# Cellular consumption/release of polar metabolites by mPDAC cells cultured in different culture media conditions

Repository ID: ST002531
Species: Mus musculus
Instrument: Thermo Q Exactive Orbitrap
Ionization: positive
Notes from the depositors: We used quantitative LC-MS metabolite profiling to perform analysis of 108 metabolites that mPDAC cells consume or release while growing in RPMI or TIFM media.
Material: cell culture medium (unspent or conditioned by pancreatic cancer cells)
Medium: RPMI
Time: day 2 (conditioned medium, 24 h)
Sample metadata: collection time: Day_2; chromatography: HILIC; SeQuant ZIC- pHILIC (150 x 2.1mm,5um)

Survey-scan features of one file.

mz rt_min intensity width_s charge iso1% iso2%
172.054 6.36 7.3e5 20 - - -
204.124 6.44 9.8e5 13 1 10 -
167.093 6.48 9.5e6 16 - - -
116.064 6.48 1.2e6 14 - - -
127.073 6.48 1.0e6 16 - - -
185.165 6.50 2.3e6 27 1 12 -
172.117 6.54 8.4e5 226 - - -
86.097 6.56 2.4e7 10 1 4 -
132.097 6.56 3.8e6 12 - - -
132.093 6.56 8.8e5 8 - - -
132.088 6.56 8.5e5 17 - - -
132.082 6.56 6.6e5 8 - - -
173.129 6.58 7.6e6 15 1 10 -
83.061 6.58 1.7e6 154 - - -
132.102 6.60 5.7e8 15 1 7 -
168.097 6.60 4.3e6 14 - - -
370.234 6.60 2.3e6 14 1 20 -
133.100 6.60 1.6e6 14 - - -
343.190 6.60 1.6e6 14 1 15 -
212.096 6.62 4.3e7 31 1 7 4
138.122 6.62 3.3e6 15 - - -
194.085 6.62 2.4e6 19 - - -
141.040 6.62 1.1e6 13 - - -
120.102 6.62 6.8e5 61 - - -
86.097 6.64 2.3e7 10 - - -
404.172 6.66 2.2e6 13 1 21 -
294.101 6.66 1.1e6 27 - - -
141.114 6.66 7.7e5 251 - - -
312.112 6.68 5.5e6 27 1 12 5
132.117 6.68 6.9e5 7 - - -
141.034 6.72 2.1e7 15 1 5 -
273.077 6.72 1.2e7 15 1 12 2
295.059 6.72 3.5e6 15 1 12 -
140.037 6.72 6.6e5 17 - - -
336.085 6.74 1.0e6 17 - - -
104.053 6.88 1.3e6 17 - - -
150.059 6.90 1.6e8 18 1 5 5
133.032 6.90 2.3e7 18 1 5 4
151.058 6.90 9.1e5 15 - - -
155.075 6.92 2.4e6 18 - - -
188.071 6.94 1.3e7 19 1 11 -
130.050 6.94 5.0e6 11 - - -
205.098 6.96 1.8e7 20 1 12 -
150.064 6.96 8.3e5 15 - - -
104.071 7.09 1.1e7 57 - - -
130.050 7.17 1.1e7 21 1 5 -
135.067 7.19 2.1e6 23 - - -
104.071 7.21 1.3e7 13 - - -
280.140 7.23 3.0e7 13 1 12 2
262.129 7.23 8.2e6 12 1 11 2
171.077 7.23 1.7e6 24 - - -
234.078 7.23 1.2e6 25 1 10 5
367.151 7.29 2.2e6 16 1 20 3
165.097 7.33 1.2e7 14 - - -
147.086 7.35 4.2e6 13 - - -
196.111 7.39 6.3e5 8 - - -
344.135 7.43 9.9e5 11 1 18 -
139.051 7.47 1.6e7 8 1 6 -
190.108 7.47 5.6e6 113 - - -
157.074 7.47 9.7e5 16 - - -
118.087 7.53 2.1e7 5 - - -
163.081 7.53 2.3e6 11 - - -
261.091 7.57 1.0e6 12 1 10 -
265.159 7.59 5.5e6 12 - - -
263.153 7.61 1.0e6 12 - - -
136.107 7.63 1.6e6 12 - - -
170.093 7.63 6.9e5 13 1 8 -
118.091 7.65 6.5e5 14 - - -
72.081 7.67 4.8e6 12 1 5 -
118.087 7.69 1.0e8 13 1 6 -
123.103 7.69 4.6e6 12 - - -
159.113 7.69 2.2e6 13 1 8 -
251.119 7.71 3.5e6 12 - - -
118.089 7.73 1.3e6 6 - - -
118.092 7.73 6.6e5 6 - - -
278.124 7.75 1.3e8 13 1 13 2
260.114 7.75 2.3e7 14 1 10 1
300.106 7.75 7.6e5 12 1 14 -
232.118 7.75 6.8e5 14 1 16 -
242.103 7.77 7.0e5 14 - - -
121.082 7.91 9.3e5 14 - - -
124.087 7.91 8.3e5 222 - - -
116.066 7.95 3.3e6 13 - - -
183.116 7.97 8.8e6 13 - - -
116.076 7.99 2.2e6 14 - - -
116.065 7.99 1.4e6 7 - - -
116.085 7.99 1.3e6 8 - - -
81.045 7.99 1.2e6 119 - - -
116.079 7.99 1.1e6 7 - - -
116.053 7.99 8.0e5 12 - - -
121.094 7.99 7.0e5 13 - - -
116.104 7.99 6.7e5 6 - - -
117.074 8.01 4.1e7 14 1 2 1
70.065 8.01 1.6e7 13 1 4 -
120.084 8.01 7.9e6 14 - - -
157.098 8.01 5.1e6 17 1 7 -
236.151 8.01 4.5e6 9 1 6 -
241.168 8.01 7.0e5 11 - - -
116.071 8.03 7.2e8 14 1 0 -
121.088 8.03 2.7e8 14 1 0 -
231.135 8.03 7.7e6 9 1 10 -
74.079 8.03 4.4e6 14 - - -
122.085 8.03 7.3e5 13 - - -
162.114 8.05 1.8e6 15 - - -
327.159 8.05 1.5e6 17 1 13 -
116.082 8.07 1.5e6 14 - - -
116.078 8.07 1.1e6 14 - - -
122.081 8.09 1.2e7 18 1 4 -
116.074 8.09 5.3e6 14 1 11 52
121.083 8.09 1.8e6 9 - - -
121.091 8.09 1.6e6 13 - - -
74.097 8.09 6.5e5 101 - - -
332.176 8.09 6.3e5 13 - - -
116.060 8.11 1.9e6 13 - - -
438.228 8.11 1.5e6 9 1 11 -
116.084 8.11 1.4e6 12 - - -
197.151 8.11 1.3e6 14 - - -
121.076 8.11 6.8e5 12 - - -
449.120 8.13 7.0e5 14 - - -
139.098 8.17 9.2e5 12 - - -
180.075 8.19 3.4e7 13 - - -
345.146 8.19 1.9e7 12 1 1 2
340.191 8.19 8.0e6 12 - - -
136.076 8.19 5.2e6 6 1 9 -
344.150 8.19 4.0e6 12 - - -
323.164 8.19 2.6e6 13 - - -
158.093 8.19 2.1e6 18 - - -
510.218 8.19 2.1e6 11 - - -
279.093 8.19 1.7e6 19 - - -
339.195 8.19 1.6e6 12 - - -
504.239 8.19 1.3e6 8 1 12 -
155.093 8.19 1.2e6 20 - - -
179.072 8.19 1.1e6 14 - - -
509.222 8.19 1.1e6 11 - - -
361.120 8.19 9.9e5 12 - - -
322.168 8.19 6.7e5 11 - - -
122.072 8.19 6.5e5 9 - - -
175.120 8.21 1.3e6 14 - - -
147.044 8.21 8.3e5 13 1 13 -
444.165 8.21 6.3e5 16 - - -
182.082 8.23 4.9e7 13 1 9 -
104.071 8.23 1.4e7 13 - - -
105.043 8.23 2.6e6 18 1 6 -
221.102 8.23 1.7e6 13 - - -
165.055 8.25 5.1e6 14 1 11 -
234.078 8.25 4.0e6 18 1 7 5
194.085 8.25 1.6e6 28 - - -
326.124 8.25 1.0e6 17 1 21 -
223.108 8.25 8.6e5 14 1 12 -
123.044 8.25 8.5e5 11 - - -
344.135 8.27 8.0e6 14 - - -
191.112 8.27 9.1e5 17 - - -
366.117 8.27 9.1e5 14 - - -
284.049 8.29 1.8e6 20 - - -
104.071 8.46 1.6e7 18 - - -
83.061 8.46 1.3e6 47 - - -
148.043 8.46 1.1e6 12 - - -
221.126 8.46 6.8e5 16 - - -
162.113 8.48 7.4e5 13 1 9 -
105.074 8.57 6.3e5 50 - - -
399.177 8.61 9.9e5 15 - - -
173.066 8.67 7.8e5 11 - - -
171.071 8.69 1.9e7 13 - - -
328.107 8.69 1.3e6 13 1 13 5
166.054 8.71 6.1e6 12 1 5 4
154.044 8.71 1.2e6 12 - - -
274.093 8.71 1.2e6 13 1 12 -
193.053 8.71 7.9e5 11 - - -
254.163 8.71 6.8e5 15 - - -
104.071 8.73 1.5e7 11 - - -
108.084 8.73 1.5e6 11 - - -
314.085 8.73 1.1e6 13 1 13 -
106.087 8.75 1.1e6 21 - - -
104.071 8.85 1.5e7 10 - - -
235.121 8.85 1.6e6 12 - - -
282.119 9.05 2.5e6 21 - - -
717.062 9.13 7.0e5 13 1 9 43
713.068 9.15 1.4e6 14 1 11 79
711.071 9.15 1.2e6 13 1 11 -
709.074 9.15 6.5e5 13 1 10 -
174.088 9.21 1.9e6 20 1 6 -
180.108 9.23 2.8e6 18 - - -
294.119 9.25 5.4e6 8 1 12 2
302.072 9.25 1.6e6 38 - - -
276.109 9.25 9.7e5 8 1 12 -
219.098 9.25 6.9e5 9 1 11 -
137.083 9.27 1.5e7 11 - - -
318.130 9.27 6.3e6 12 1 13 2
130.108 9.27 2.9e6 14 - - -
119.072 9.27 7.8e5 11 - - -
148.118 9.31 1.8e7 14 - - -
110.071 9.31 1.2e6 5 - - -
131.091 9.31 6.6e5 15 - - -
120.066 9.35 5.5e7 12 1 4 1
132.066 9.35 3.9e6 4 - - -
190.108 9.35 2.9e6 41 - - -
102.055 9.35 1.9e6 12 - - -
124.079 9.37 8.2e6 12 - - -
156.082 9.37 1.6e6 15 - - -
74.060 9.37 1.3e6 11 - - -
